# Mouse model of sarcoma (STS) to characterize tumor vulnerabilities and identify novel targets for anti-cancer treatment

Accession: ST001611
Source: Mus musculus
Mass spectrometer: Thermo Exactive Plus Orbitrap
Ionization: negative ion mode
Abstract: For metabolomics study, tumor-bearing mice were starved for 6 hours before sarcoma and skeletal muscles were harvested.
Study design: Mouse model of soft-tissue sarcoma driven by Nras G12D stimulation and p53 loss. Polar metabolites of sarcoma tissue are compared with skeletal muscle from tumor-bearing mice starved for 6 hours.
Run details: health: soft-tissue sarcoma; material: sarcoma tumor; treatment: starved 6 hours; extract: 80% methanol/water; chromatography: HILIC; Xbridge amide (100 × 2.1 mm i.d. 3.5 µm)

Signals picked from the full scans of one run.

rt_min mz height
2.71 619.321 4.4e4
2.71 204.030 4.4e4
2.71 144.045 4.0e4
2.71 568.269 3.0e4
2.71 593.304 3.0e4
2.71 171.103 2.8e4
2.71 193.062 2.6e4
2.71 215.129 2.0e4
2.73 227.202 2.8e5
2.73 181.051 1.8e5
2.73 442.250 1.3e5
2.73 140.976 3.9e4
2.73 87.973 3.7e4
2.73 155.002 3.4e4
2.73 114.056 2.8e4
2.73 565.273 2.8e4
2.73 135.895 2.2e4
2.75 602.302 3.9e5
2.75 125.036 2.0e5
2.75 103.004 1.4e5
2.75 158.082 1.3e5
2.75 406.273 1.1e5
2.75 626.348 9.8e4
2.75 70.946 7.8e4
2.75 130.889 7.6e4
2.75 128.892 5.8e4
2.75 160.842 4.3e4
2.75 267.081 4.1e4
2.75 190.054 3.6e4
2.75 408.270 3.4e4
2.75 78.959 3.3e4
2.75 297.098 2.9e4
2.75 540.322 2.5e4
2.75 222.011 2.4e4
2.75 220.971 2.1e4
2.75 386.327 2.0e4
2.77 225.186 2.0e5
2.77 96.922 9.6e4
2.77 440.234 8.4e4
2.77 404.258 7.4e4
